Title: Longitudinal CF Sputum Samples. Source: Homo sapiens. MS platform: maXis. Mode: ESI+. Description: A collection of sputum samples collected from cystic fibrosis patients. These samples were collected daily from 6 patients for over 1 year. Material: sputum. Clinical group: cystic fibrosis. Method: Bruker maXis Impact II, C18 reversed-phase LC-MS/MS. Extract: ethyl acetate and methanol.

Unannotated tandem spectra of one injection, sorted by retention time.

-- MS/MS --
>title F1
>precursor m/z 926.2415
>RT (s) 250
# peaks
244.125 (0.14)
318.138 (0.24)
341.177 (0.30)
415.236 (0.18)
535.289 (0.18)
557.307 (0.15)
558.315 (0.11)
585.291 (0.11)
594.315 (0.14)
632.337 (0.69)
633.336 (0.18)
682.860 (0.10)
732.393 (0.11)
756.766 (0.10)
779.409 (0.45)
780.418 (0.16)
780.495 (0.11)
781.425 (0.12)
892.483 (0.17)
922.003 (1.00)
923.003 (0.52)
924.008 (0.15)

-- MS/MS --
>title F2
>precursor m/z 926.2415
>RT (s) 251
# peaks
244.124 (0.17)
318.148 (0.28)
341.179 (0.36)
415.227 (0.31)
438.228 (0.19)
458.244 (0.23)
472.216 (0.18)
523.784 (0.22)
524.285 (0.18)
535.277 (0.22)
536.298 (0.16)
552.289 (0.14)
632.339 (1.00)
633.340 (0.38)
634.346 (0.17)
682.352 (0.16)
733.380 (0.16)
779.416 (0.37)
891.471 (0.15)
922.009 (1.00)
923.012 (0.36)
924.034 (0.16)

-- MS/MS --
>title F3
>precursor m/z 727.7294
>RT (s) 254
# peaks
120.082 (0.05)
187.144 (1.00)
188.151 (0.06)
189.119 (0.05)
215.138 (0.34)
216.145 (0.06)
330.162 (0.09)
349.149 (0.06)
377.146 (0.08)
727.727 (0.09)

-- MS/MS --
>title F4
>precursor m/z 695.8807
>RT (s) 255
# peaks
120.081 (0.14)
129.104 (0.30)
130.104 (0.13)
147.079 (0.12)
166.086 (0.12)
205.099 (0.11)
258.109 (1.00)
259.110 (0.27)
265.154 (0.24)
329.181 (0.32)
357.176 (0.64)
358.176 (0.18)
393.250 (0.29)
428.211 (0.66)
429.224 (0.13)
527.278 (0.22)
563.814 (0.19)
564.314 (0.15)
600.335 (0.15)
613.351 (0.14)
642.339 (0.12)
687.375 (0.11)

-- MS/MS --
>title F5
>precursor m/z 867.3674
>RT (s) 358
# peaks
110.074 (0.06)
183.110 (0.05)
215.135 (0.06)
226.090 (0.05)
249.230 (0.06)
341.176 (0.06)
363.163 (0.05)
379.179 (0.06)
437.192 (0.14)
453.166 (1.00)
454.172 (0.46)
455.171 (0.18)
472.866 (0.06)
502.302 (0.06)
574.964 (0.05)
603.527 (0.07)
605.556 (0.07)
621.007 (0.06)
653.175 (0.06)
712.795 (0.07)
740.731 (0.06)
791.288 (0.07)

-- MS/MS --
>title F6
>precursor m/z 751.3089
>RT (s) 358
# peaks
107.088 (0.06)
110.071 (0.07)
115.031 (0.07)
120.965 (0.07)
136.075 (0.06)
185.092 (0.06)
204.087 (0.07)
249.983 (0.07)
294.111 (0.07)
351.170 (0.06)
361.272 (0.13)
373.191 (0.07)
404.954 (0.07)
437.192 (1.00)
438.193 (0.20)
453.175 (0.06)
498.661 (0.07)
595.295 (0.07)
603.325 (0.06)
609.815 (0.06)
706.344 (0.06)
744.772 (0.07)

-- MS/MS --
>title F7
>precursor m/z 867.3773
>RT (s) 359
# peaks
107.083 (0.08)
136.076 (0.07)
225.097 (0.07)
240.969 (0.08)
245.145 (0.09)
437.188 (0.10)
453.162 (1.00)
454.165 (0.34)
455.157 (0.12)
455.199 (0.10)
484.315 (0.07)
603.528 (0.07)
604.532 (0.16)
605.558 (0.14)
631.564 (0.08)
681.855 (0.08)
685.062 (0.10)
726.240 (0.09)
772.099 (0.08)
772.771 (0.08)
814.872 (0.07)
865.178 (0.07)

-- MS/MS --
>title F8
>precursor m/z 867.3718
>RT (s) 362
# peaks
159.105 (0.07)
261.154 (0.06)
279.154 (0.08)
325.986 (0.07)
353.027 (0.07)
370.187 (0.07)
397.219 (0.06)
407.013 (0.09)
416.214 (0.09)
437.199 (0.16)
453.164 (1.00)
454.167 (0.36)
472.256 (0.06)
563.662 (0.08)
604.534 (0.06)
605.556 (0.11)
606.575 (0.06)
628.282 (0.07)
659.090 (0.08)
787.018 (0.07)
828.500 (0.07)
858.235 (0.10)

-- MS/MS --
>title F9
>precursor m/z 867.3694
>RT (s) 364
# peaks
453.166 (1.00)
454.169 (0.23)
455.171 (0.14)
605.551 (0.04)

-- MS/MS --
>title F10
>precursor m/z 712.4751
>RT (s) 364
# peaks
109.101 (0.04)
136.076 (0.04)
143.117 (0.05)
145.099 (0.04)
147.063 (0.05)
213.096 (0.05)
250.248 (0.06)
280.264 (1.00)
281.263 (0.33)
282.275 (0.06)
298.281 (0.17)
299.169 (0.05)
302.263 (0.05)
384.145 (0.05)
437.190 (0.26)
438.202 (0.15)
439.186 (0.10)
610.893 (0.04)

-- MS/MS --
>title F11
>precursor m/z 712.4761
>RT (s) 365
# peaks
250.250 (0.08)
280.262 (1.00)
281.264 (0.32)
298.272 (0.10)
299.308 (0.11)
437.201 (0.19)
438.197 (0.08)
453.154 (0.04)
676.598 (0.05)

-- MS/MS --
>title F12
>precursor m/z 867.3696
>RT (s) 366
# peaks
437.192 (0.04)
438.201 (0.05)
453.167 (1.00)
454.169 (0.31)
455.165 (0.13)

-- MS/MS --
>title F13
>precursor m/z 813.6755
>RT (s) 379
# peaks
98.992 (0.05)
107.091 (0.06)
110.018 (0.05)
168.063 (0.05)
184.071 (1.00)
185.073 (0.11)
207.998 (0.34)
304.174 (0.05)
339.288 (0.05)
505.341 (0.05)
577.514 (0.05)
621.093 (0.06)
625.778 (0.05)
627.533 (0.14)
629.544 (0.04)
630.545 (0.06)
631.622 (0.04)
649.800 (0.05)
665.678 (0.05)
695.952 (0.05)
719.815 (0.04)
720.405 (0.06)

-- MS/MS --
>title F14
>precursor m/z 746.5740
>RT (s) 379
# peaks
184.073 (1.00)
185.073 (0.07)
221.094 (0.08)
267.266 (0.08)
314.215 (0.07)
345.211 (0.07)
357.210 (0.08)
361.267 (0.08)
369.145 (0.07)
405.176 (0.07)
443.516 (0.09)
474.892 (0.07)
486.271 (0.07)
509.869 (0.10)
590.265 (0.08)
603.544 (0.13)
604.537 (0.11)
605.498 (0.10)
605.553 (0.41)
629.547 (0.08)
642.355 (0.07)
659.340 (0.07)

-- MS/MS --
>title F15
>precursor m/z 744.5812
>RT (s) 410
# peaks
111.115 (0.06)
165.173 (0.04)
167.018 (0.04)
184.074 (1.00)
261.228 (0.05)
265.253 (0.07)
306.273 (0.05)
339.282 (0.07)
359.157 (0.04)
361.187 (0.04)
386.202 (0.04)
482.353 (0.06)
501.797 (0.04)
516.266 (0.05)
564.269 (0.05)
603.534 (0.27)
604.539 (0.08)
605.551 (0.46)
606.554 (0.05)
622.235 (0.05)
741.538 (0.04)
744.587 (0.06)

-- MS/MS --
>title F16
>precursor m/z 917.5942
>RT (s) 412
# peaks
104.110 (0.06)
184.072 (0.08)
216.061 (0.05)
297.283 (0.04)
339.286 (0.40)
340.295 (0.07)
351.180 (0.04)
420.279 (0.09)
438.293 (0.20)
462.302 (0.05)
480.308 (0.34)
481.307 (0.12)
482.261 (0.25)
482.358 (1.00)
483.262 (0.05)
483.362 (0.26)
484.376 (0.07)
544.326 (0.05)
738.169 (0.05)
853.476 (0.04)

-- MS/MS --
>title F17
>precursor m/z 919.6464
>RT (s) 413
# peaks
104.107 (0.34)
111.115 (0.10)
248.109 (0.09)
299.167 (0.09)
308.293 (0.09)
340.285 (0.12)
438.294 (0.27)
480.301 (0.18)
480.339 (1.00)
482.257 (0.35)
482.360 (0.93)
483.260 (0.19)
483.364 (0.20)
484.408 (0.12)
498.219 (0.09)
511.131 (0.14)
544.342 (0.19)
577.750 (0.09)
619.773 (0.09)
636.873 (0.11)
637.028 (0.09)
679.175 (0.09)

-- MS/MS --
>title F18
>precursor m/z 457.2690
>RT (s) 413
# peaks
146.001 (0.06)
155.101 (0.06)
163.112 (0.07)
176.991 (0.15)
240.143 (0.10)
241.976 (0.05)
255.131 (0.07)
266.282 (0.10)
284.285 (0.09)
316.956 (0.05)
326.940 (0.06)
337.270 (0.10)
361.313 (0.05)
364.965 (0.05)
399.172 (0.07)
399.220 (0.07)
412.260 (0.05)
417.235 (1.00)
420.218 (0.06)
438.280 (0.05)
451.210 (0.16)
455.169 (0.05)

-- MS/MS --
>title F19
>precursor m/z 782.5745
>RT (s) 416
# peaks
125.002 (0.04)
184.072 (1.00)
339.286 (0.05)
361.277 (0.05)
389.302 (0.12)
420.321 (0.04)
427.900 (0.06)
446.341 (0.07)
504.340 (0.05)
599.505 (0.04)
600.519 (0.05)
639.586 (0.04)
723.481 (0.04)
782.578 (0.06)

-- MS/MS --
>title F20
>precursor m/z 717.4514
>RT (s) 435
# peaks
149.130 (0.10)
184.073 (1.00)
185.075 (0.24)
198.132 (0.09)
202.081 (0.09)
219.087 (0.10)
265.253 (0.15)
282.288 (0.10)
332.129 (0.08)
337.208 (0.08)
337.268 (0.15)
339.284 (0.09)
378.283 (0.09)
400.414 (0.09)
427.316 (0.12)
451.326 (0.08)
482.190 (0.09)
499.294 (0.09)
547.353 (0.09)
577.514 (0.23)
586.247 (0.08)
641.347 (0.09)

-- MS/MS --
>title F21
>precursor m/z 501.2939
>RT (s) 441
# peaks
120.965 (0.06)
194.997 (0.04)
341.297 (0.13)
361.263 (0.05)
381.298 (0.05)
443.247 (0.09)
461.260 (1.00)
495.241 (0.06)

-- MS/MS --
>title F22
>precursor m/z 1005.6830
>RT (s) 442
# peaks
184.073 (0.08)
291.124 (0.05)
425.227 (0.04)
506.344 (0.04)
524.367 (1.00)
525.367 (0.31)
526.280 (0.08)
526.377 (0.04)
546.344 (0.12)
605.559 (0.04)

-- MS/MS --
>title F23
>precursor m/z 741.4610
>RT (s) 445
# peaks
103.037 (0.05)
120.079 (0.29)
129.053 (0.06)
149.132 (0.07)
167.036 (0.06)
173.038 (0.05)
184.074 (1.00)
185.077 (0.14)
255.117 (0.06)
279.168 (0.18)
280.167 (0.06)
306.269 (0.05)
329.163 (0.06)
338.269 (0.05)
361.287 (0.05)
362.271 (0.07)
363.284 (0.08)
470.216 (0.05)
602.524 (0.07)
603.534 (0.35)
604.539 (0.15)
660.307 (0.05)

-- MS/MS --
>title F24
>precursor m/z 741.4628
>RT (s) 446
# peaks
120.081 (0.06)
184.072 (1.00)
237.219 (0.05)
264.260 (0.05)
279.171 (0.17)
338.118 (0.05)
361.266 (0.06)
362.286 (0.06)
366.201 (0.05)
601.510 (0.07)
603.531 (0.18)
604.529 (0.05)
717.924 (0.07)
737.495 (0.04)
738.496 (0.06)

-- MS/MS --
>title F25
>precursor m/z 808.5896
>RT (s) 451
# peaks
88.116 (0.05)
104.108 (0.05)
146.984 (0.06)
184.072 (1.00)
185.076 (0.05)
207.998 (0.14)
247.086 (0.06)
260.022 (0.06)
267.265 (0.06)
337.274 (0.08)
338.277 (0.07)
339.287 (0.25)
341.311 (0.07)
362.287 (0.06)
389.300 (0.06)
420.272 (0.06)
427.232 (0.05)
603.529 (0.11)
604.552 (0.07)
627.523 (0.12)
630.608 (0.05)
806.605 (0.07)

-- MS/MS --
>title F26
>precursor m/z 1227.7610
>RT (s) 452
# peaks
138.055 (0.06)
184.070 (0.08)
204.089 (0.08)
366.137 (1.00)
367.140 (0.13)
368.131 (0.05)
466.323 (0.06)
520.503 (0.15)
521.506 (0.05)
528.186 (0.10)
682.547 (0.06)
690.224 (0.06)
690.254 (0.05)
734.557 (0.05)
756.555 (0.05)
757.552 (0.06)
758.566 (0.10)
759.556 (0.07)
760.588 (0.42)
761.583 (0.17)
783.568 (0.06)
1209.764 (0.05)

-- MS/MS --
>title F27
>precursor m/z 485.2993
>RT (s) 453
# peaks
140.068 (0.06)
176.990 (0.19)
341.308 (0.07)
427.251 (0.09)
445.267 (1.00)
446.264 (0.05)
479.241 (0.06)

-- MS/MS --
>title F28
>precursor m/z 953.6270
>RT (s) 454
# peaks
184.080 (0.05)
366.130 (0.06)
408.279 (0.04)
427.254 (0.07)
428.247 (0.04)
445.262 (0.19)
446.269 (0.04)
457.164 (0.05)
466.328 (0.09)
467.324 (0.04)
488.308 (1.00)
489.314 (0.22)
490.316 (0.11)
510.301 (0.06)
511.390 (0.05)
527.328 (0.05)
594.403 (0.05)

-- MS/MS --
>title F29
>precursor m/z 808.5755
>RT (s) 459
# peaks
48.041 (0.08)
107.087 (0.06)
146.983 (0.08)
184.073 (1.00)
185.079 (0.06)
207.997 (0.20)
251.136 (0.05)
264.263 (0.06)
337.272 (0.16)
339.287 (0.10)
361.269 (0.11)
387.282 (0.06)
414.733 (0.05)
534.806 (0.05)
601.463 (0.05)
603.528 (0.07)
605.537 (0.07)
625.505 (0.09)
627.539 (0.07)
749.499 (0.06)
750.513 (0.06)
808.583 (0.14)

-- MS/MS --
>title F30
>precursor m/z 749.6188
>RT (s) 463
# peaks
97.099 (0.05)
147.116 (0.04)
149.136 (0.06)
184.073 (1.00)
185.078 (0.05)
274.092 (0.04)
307.303 (0.07)
361.270 (0.47)
362.271 (0.09)
392.293 (0.04)
605.549 (0.36)
606.547 (0.30)
607.555 (0.09)

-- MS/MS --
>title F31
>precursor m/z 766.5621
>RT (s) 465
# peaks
164.010 (0.05)
184.073 (1.00)
185.076 (0.16)
186.075 (0.13)
577.510 (0.05)
605.549 (0.04)
628.547 (0.06)
629.547 (0.05)

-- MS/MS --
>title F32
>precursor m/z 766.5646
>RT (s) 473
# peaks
184.073 (1.00)
185.076 (0.38)
186.077 (0.08)
313.284 (0.05)
341.300 (0.04)
387.290 (0.06)
577.518 (0.06)
578.514 (0.06)
625.517 (0.08)
627.535 (0.13)
762.591 (0.05)

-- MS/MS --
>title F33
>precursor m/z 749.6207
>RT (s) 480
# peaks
109.101 (0.06)
135.115 (0.04)
147.120 (0.04)
184.073 (1.00)
247.244 (0.04)
339.284 (0.08)
361.273 (0.29)
366.136 (0.05)
392.291 (0.14)
605.548 (0.38)
606.548 (0.28)
607.561 (0.10)
611.536 (0.07)
749.631 (0.05)

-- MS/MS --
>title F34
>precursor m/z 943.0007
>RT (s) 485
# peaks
138.053 (0.07)
204.086 (0.19)
256.081 (0.06)
274.097 (0.22)
292.108 (0.17)
310.117 (0.08)
335.312 (0.07)
366.137 (1.00)
367.141 (0.07)
477.240 (0.06)
502.487 (0.08)
520.510 (0.11)
521.510 (0.12)
552.318 (0.08)
569.219 (0.14)
657.236 (0.19)
658.251 (0.15)
659.263 (0.07)
681.550 (0.07)
844.628 (0.09)
864.643 (0.06)
939.640 (0.06)

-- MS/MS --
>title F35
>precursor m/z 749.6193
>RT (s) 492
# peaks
91.055 (0.04)
121.102 (0.06)
123.121 (0.05)
135.114 (0.06)
138.057 (0.05)
171.117 (0.04)
184.073 (1.00)
185.075 (0.18)
269.225 (0.05)
294.312 (0.05)
307.296 (0.06)
308.301 (0.06)
339.291 (0.04)
341.304 (0.04)
361.274 (0.47)
363.294 (0.04)
387.286 (0.04)
392.289 (0.12)
605.549 (0.40)
606.549 (0.27)
607.547 (0.04)
611.543 (0.07)

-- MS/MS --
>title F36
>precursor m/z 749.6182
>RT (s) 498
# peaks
184.073 (1.00)
185.076 (0.06)
269.229 (0.05)
361.272 (0.41)
392.286 (0.09)
604.526 (0.05)
605.546 (0.48)
606.551 (0.19)
607.540 (0.04)
611.536 (0.10)

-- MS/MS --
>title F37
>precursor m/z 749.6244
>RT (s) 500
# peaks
149.094 (0.04)
164.011 (0.05)
184.073 (1.00)
185.077 (0.07)
197.123 (0.04)
203.177 (0.09)
307.295 (0.04)
337.272 (0.11)
361.272 (0.43)
362.277 (0.08)
363.285 (0.06)
392.292 (0.10)
605.546 (0.37)
606.549 (0.29)
611.538 (0.07)

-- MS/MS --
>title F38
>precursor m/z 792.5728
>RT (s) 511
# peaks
184.073 (0.57)
185.074 (0.08)
339.284 (0.06)
341.299 (0.04)
352.280 (0.08)
603.534 (0.07)
604.537 (0.07)
605.547 (1.00)
606.550 (0.56)
607.557 (0.10)
733.511 (0.05)
792.584 (0.06)

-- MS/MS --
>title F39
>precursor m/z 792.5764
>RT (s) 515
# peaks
184.072 (0.46)
185.076 (0.05)
603.531 (0.11)
604.535 (0.09)
605.547 (1.00)
606.550 (0.45)
607.554 (0.10)
788.608 (0.04)
792.583 (0.05)

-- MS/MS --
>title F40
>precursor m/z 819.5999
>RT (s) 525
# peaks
146.980 (0.06)
168.064 (0.04)
184.074 (1.00)
185.074 (0.26)
186.072 (0.08)
617.584 (0.06)
631.569 (0.05)
632.567 (0.07)
633.576 (0.07)
634.579 (0.09)
635.527 (0.06)
757.511 (0.05)
759.526 (0.15)
760.533 (0.07)
760.579 (0.08)
763.558 (0.12)
815.690 (0.06)
819.595 (0.09)

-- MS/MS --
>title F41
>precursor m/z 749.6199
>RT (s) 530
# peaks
109.102 (0.05)
164.011 (0.05)
184.073 (1.00)
185.075 (0.11)
337.275 (0.04)
361.273 (0.32)
362.274 (0.04)
392.289 (0.10)
605.547 (0.25)
606.549 (0.16)
607.548 (0.05)
611.544 (0.05)

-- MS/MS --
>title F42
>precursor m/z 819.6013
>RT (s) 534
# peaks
146.979 (0.05)
184.073 (1.00)
185.075 (0.09)
186.078 (0.06)
759.533 (0.08)
760.535 (0.07)
763.559 (0.06)
819.608 (0.08)

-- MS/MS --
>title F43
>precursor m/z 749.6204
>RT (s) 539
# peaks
184.072 (1.00)
185.075 (0.06)
361.270 (0.27)
362.276 (0.05)
363.284 (0.04)
387.286 (0.04)
392.292 (0.08)
605.545 (0.19)
606.551 (0.11)
611.535 (0.06)

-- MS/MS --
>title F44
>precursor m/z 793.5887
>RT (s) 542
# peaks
146.981 (0.15)
164.992 (0.06)
184.072 (1.00)
352.281 (0.04)
587.533 (0.09)
591.568 (0.09)
605.548 (0.46)
606.551 (0.24)
607.555 (0.08)
609.524 (0.06)
733.512 (0.35)
734.514 (0.17)
735.522 (0.05)
737.542 (0.35)
738.544 (0.09)
793.591 (0.16)

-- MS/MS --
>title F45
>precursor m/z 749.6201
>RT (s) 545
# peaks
184.073 (1.00)
185.076 (0.06)
361.274 (0.21)
362.276 (0.06)
392.289 (0.04)
605.549 (0.24)
606.552 (0.09)
611.534 (0.04)
612.534 (0.05)

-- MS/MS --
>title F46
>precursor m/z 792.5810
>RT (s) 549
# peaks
184.072 (1.00)
185.077 (0.07)
265.255 (0.06)
604.537 (0.07)
605.547 (0.69)
606.551 (0.45)
607.557 (0.05)
733.504 (0.08)
737.543 (0.05)
792.586 (0.08)

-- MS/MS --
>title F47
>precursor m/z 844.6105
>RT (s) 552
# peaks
121.100 (0.11)
146.977 (0.13)
166.095 (0.10)
176.144 (0.09)
184.074 (1.00)
186.077 (0.14)
199.120 (0.13)
221.149 (0.09)
283.106 (0.08)
305.237 (0.09)
389.298 (0.10)
420.038 (0.12)
643.598 (0.09)
655.566 (0.10)
667.494 (0.09)
747.467 (0.08)
763.467 (0.08)
786.527 (0.09)
786.571 (0.09)
789.585 (0.18)
842.685 (0.09)
844.605 (0.19)

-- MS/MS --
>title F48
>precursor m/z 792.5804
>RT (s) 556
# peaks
146.982 (0.06)
184.072 (1.00)
185.077 (0.09)
339.287 (0.05)
604.545 (0.07)
605.548 (0.63)
606.553 (0.27)
607.561 (0.06)
653.553 (0.05)
733.513 (0.07)
737.545 (0.06)
788.608 (0.05)
792.585 (0.08)

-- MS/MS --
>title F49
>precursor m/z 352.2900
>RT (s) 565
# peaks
82.064 (0.07)
125.003 (0.08)
138.067 (0.04)
143.011 (0.05)
151.109 (0.06)
184.072 (1.00)
185.072 (0.11)
256.260 (0.07)
257.283 (0.05)
264.266 (0.66)
265.269 (0.18)
319.144 (0.05)

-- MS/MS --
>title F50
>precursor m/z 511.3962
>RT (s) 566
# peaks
123.040 (0.11)
125.061 (0.10)
127.071 (0.06)
132.079 (0.09)
136.046 (0.05)
170.116 (0.08)
200.984 (0.05)
251.127 (0.08)
511.394 (1.00)

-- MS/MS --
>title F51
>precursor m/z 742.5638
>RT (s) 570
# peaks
184.073 (1.00)
599.496 (0.05)
601.516 (0.05)
603.532 (0.14)
605.550 (0.12)
742.569 (0.09)

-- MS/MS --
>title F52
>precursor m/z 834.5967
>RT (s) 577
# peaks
146.982 (0.19)
184.073 (1.00)
185.080 (0.07)
236.236 (0.33)
254.243 (0.06)
264.268 (0.49)
265.268 (0.06)
282.279 (0.08)
474.466 (0.18)
492.476 (0.84)
493.478 (0.39)
494.483 (0.07)
651.528 (0.21)
652.533 (0.07)
775.526 (0.20)
776.519 (0.07)
776.583 (0.11)
777.601 (0.08)
816.580 (0.15)
817.587 (0.16)
832.577 (0.09)
834.594 (0.34)

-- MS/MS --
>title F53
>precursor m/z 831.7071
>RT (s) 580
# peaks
146.981 (0.05)
184.072 (1.00)
185.075 (0.13)
236.237 (0.12)
264.267 (0.12)
474.469 (0.05)
492.475 (0.31)
493.480 (0.07)
646.483 (0.05)
775.522 (0.06)
816.575 (0.07)

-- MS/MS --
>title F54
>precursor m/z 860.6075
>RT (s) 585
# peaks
184.072 (0.60)
185.075 (0.11)
186.078 (0.05)
250.249 (0.05)
262.252 (0.98)
263.255 (0.26)
280.264 (0.19)
488.472 (0.06)
500.487 (0.21)
501.484 (0.07)
502.500 (0.06)
518.491 (1.00)
519.493 (0.47)
520.504 (0.10)
842.597 (0.30)
843.603 (0.11)
844.602 (0.07)
856.707 (0.05)
857.713 (0.10)

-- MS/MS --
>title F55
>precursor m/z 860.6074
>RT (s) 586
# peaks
184.073 (0.34)
185.077 (0.04)
250.253 (0.06)
256.261 (0.05)
262.251 (1.00)
263.253 (0.15)
280.262 (0.14)
488.483 (0.05)
500.481 (0.20)
501.483 (0.08)
502.492 (0.05)
518.491 (0.98)
519.496 (0.33)
520.500 (0.04)
842.600 (0.18)
843.606 (0.08)

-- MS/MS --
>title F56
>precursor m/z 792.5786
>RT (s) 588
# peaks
184.073 (1.00)
185.075 (0.11)
605.547 (0.22)
606.553 (0.12)
653.546 (0.05)
735.533 (0.04)

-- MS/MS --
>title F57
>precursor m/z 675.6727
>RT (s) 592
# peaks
83.085 (0.10)
110.071 (0.10)
113.101 (0.07)
128.104 (0.08)
139.109 (0.08)
184.073 (1.00)
194.971 (0.07)
213.225 (0.08)
239.073 (0.07)
264.271 (0.08)
279.267 (0.07)
305.323 (0.07)
310.309 (0.07)
311.253 (0.17)
321.315 (0.31)
322.312 (0.16)
338.341 (0.62)
339.343 (0.22)
515.403 (0.08)
533.489 (0.07)
571.433 (0.08)
614.484 (0.07)

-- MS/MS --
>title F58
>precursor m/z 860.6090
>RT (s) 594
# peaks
146.984 (0.05)
184.074 (1.00)
185.075 (0.06)
256.263 (0.06)
262.257 (0.15)
263.257 (0.05)
264.268 (0.08)
335.246 (0.04)
483.239 (0.04)
500.499 (0.05)
518.492 (0.16)
519.496 (0.10)
604.513 (0.05)
801.560 (0.05)
856.714 (0.07)
857.725 (0.11)
858.715 (0.07)

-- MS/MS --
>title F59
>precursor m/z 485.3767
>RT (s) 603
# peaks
86.099 (0.08)
109.102 (0.07)
116.051 (0.12)
140.105 (0.13)
172.079 (0.17)
266.288 (0.07)
268.298 (0.34)
269.299 (0.06)
280.299 (0.08)
283.253 (0.09)
292.301 (0.16)
309.261 (0.10)
310.263 (0.04)
326.285 (1.00)
327.289 (0.38)
336.363 (0.05)
382.365 (0.08)
383.367 (0.04)
439.368 (0.04)
485.377 (0.11)

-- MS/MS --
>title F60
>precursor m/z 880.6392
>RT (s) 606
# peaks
184.074 (1.00)
318.290 (0.04)
520.505 (0.06)
538.520 (0.21)
556.527 (0.20)
557.539 (0.11)
558.544 (0.04)
818.621 (0.07)
877.679 (0.06)
878.715 (0.10)

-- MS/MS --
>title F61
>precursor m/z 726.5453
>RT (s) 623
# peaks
147.116 (0.10)
164.008 (0.31)
184.073 (0.63)
265.252 (0.08)
279.268 (0.08)
307.292 (0.14)
337.271 (0.14)
339.288 (1.00)
340.293 (0.11)
361.271 (0.17)
363.296 (0.09)
364.261 (0.09)
542.490 (0.19)
543.490 (0.10)
586.524 (0.14)
587.539 (0.21)
589.552 (0.11)
666.480 (0.20)
667.484 (0.14)
681.483 (0.22)
682.485 (0.14)
724.533 (0.11)

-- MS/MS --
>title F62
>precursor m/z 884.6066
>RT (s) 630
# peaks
125.003 (0.03)
184.071 (0.15)
279.236 (0.03)
283.022 (0.03)
353.193 (0.02)
368.179 (0.04)
385.306 (0.02)
453.271 (0.02)
454.306 (0.02)
496.301 (0.02)
513.268 (0.02)
539.321 (0.03)
606.558 (0.03)
725.551 (0.03)
800.041 (0.02)
881.502 (0.03)
882.515 (0.03)
884.607 (1.00)

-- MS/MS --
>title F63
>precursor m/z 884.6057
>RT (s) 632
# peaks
159.123 (0.02)
184.074 (0.09)
221.116 (0.02)
413.184 (0.02)
884.604 (1.00)
